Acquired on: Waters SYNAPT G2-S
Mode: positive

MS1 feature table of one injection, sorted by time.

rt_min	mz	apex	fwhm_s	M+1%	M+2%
9.32	615.385	2.3e3	5	42	10
9.32	369.297	2.2e3	6	-	-
9.32	621.456	1.9e3	5	29	-
9.32	151.097	1.8e3	4	-	-
9.32	385.272	1.8e3	4	-	-
9.32	703.439	1.6e3	6	33	17
9.32	571.359	1.5e3	4	31	-
9.32	533.403	1.3e3	4	49	-
9.32	665.484	1.2e3	6	42	-
9.32	687.463	1.1e3	8	-	-
9.32	133.086	8.2e2	5	-	-
9.32	709.509	7.6e2	6	34	-
9.32	195.122	6.9e2	8	-	-
9.32	865.674	6.5e2	8	-	-
9.32	731.490	6.1e2	7	-	-
9.32	550.429	6.1e2	6	-	-
9.32	355.152	4.9e2	9	-	-
9.32	570.460	3.8e2	10	-	-
9.32	637.387	3.3e2	11	-	-
9.32	750.618	3.3e2	5	-	-
9.34	599.411	2.7e3	5	-	-
9.34	643.438	1.9e3	5	-	-
9.34	473.306	6.4e2	10	-	-
9.34	371.126	6.1e2	7	-	-
9.34	687.471	4.9e2	9	-	-
9.34	387.100	4.1e2	6	-	-
9.34	471.364	3.0e2	4	-	-
9.36	517.333	3.6e2	44	-	-
9.38	820.650	1.6e3	18	60	20
9.38	509.345	4.8e2	9	-	-
9.39	777.628	6.4e2	15	-	-
9.39	577.329	3.2e2	10	-	-
9.39	668.617	3.2e2	67	-	-
9.41	904.693	1.1e3	6	-	-
9.41	758.563	3.9e2	6	-	-
9.41	431.126	3.8e2	5	-	-
9.41	781.581	3.4e2	8	-	-
9.44	355.285	1.9e3	8	-	-
9.44	521.380	1.4e3	17	-	-
9.44	544.456	1.4e3	7	-	-
9.44	516.425	1.3e3	8	-	-
9.44	327.253	1.3e3	8	-	-
9.44	415.151	1.2e3	6	-	-
9.44	297.240	9.8e2	6	-	-
9.44	796.740	9.4e2	4	28	-
9.44	822.755	9.1e2	7	-	-
9.44	810.755	8.7e2	9	-	-
9.44	395.207	7.8e2	8	-	-
9.44	313.274	6.9e2	22	-	-
9.44	439.425	6.5e2	5	-	-
9.44	794.721	6.3e2	8	-	-
9.44	399.178	6.2e2	7	-	-
9.44	712.609	6.2e2	9	-	-
9.44	808.743	6.0e2	9	-	-
9.44	733.545	5.8e2	9	-	-
9.44	383.315	5.7e2	14	-	-
9.44	414.430	5.7e2	5	-	-
9.44	337.274	5.6e2	40	-	-
9.44	876.801	5.2e2	12	-	-
9.44	551.502	4.7e2	12	-	-
9.44	836.766	4.2e2	6	-	-
9.44	744.549	4.0e2	15	72	-
9.44	577.445	3.9e2	9	-	-
9.44	719.528	3.7e2	10	-	-
9.44	871.712	3.7e2	18	-	-
9.44	874.789	3.5e2	10	-	-
9.44	870.740	3.5e2	14	-	-
9.44	815.651	3.4e2	30	-	-
9.44	738.566	3.4e2	9	48	-
9.44	718.562	3.3e2	33	-	-
9.44	678.470	3.2e2	10	-	-
9.46	549.412	1.2e3	13	-	-
9.46	824.768	5.4e2	8	75	-
9.46	845.695	4.6e2	13	-	-
9.46	133.064	4.4e2	5	-	-
9.46	803.645	4.4e2	9	-	-
9.46	831.682	4.1e2	16	-	-
9.46	813.695	3.6e2	11	-	-
9.46	717.568	3.5e2	8	-	-
9.46	869.708	3.2e2	8	-	-
9.47	556.404	8.9e2	22	-	-
9.47	465.318	8.4e2	8	-	-
9.47	481.293	5.2e2	6	-	-
9.47	368.429	4.7e2	11	-	-
9.47	782.724	3.4e2	8	-	-
9.47	747.559	3.2e2	27	-	-
9.47	814.575	3.0e2	12	-	-
9.49	319.284	1.6e3	7	-	-
9.49	283.262	1.5e3	5	-	-
9.49	443.204	1.4e3	5	-	-
9.49	818.619	1.3e3	3	-	-
9.49	459.178	1.1e3	7	-	-
9.49	487.230	1.0e3	5	-	-
9.49	503.204	9.0e2	10	-	-
9.49	357.241	8.8e2	6	-	-
9.49	341.266	8.0e2	6	-	-
9.49	768.544	5.0e2	4	-	-
9.49	795.637	4.6e2	31	-	-
9.49	678.461	4.4e2	4	-	-
9.49	594.370	4.2e2	16	-	-
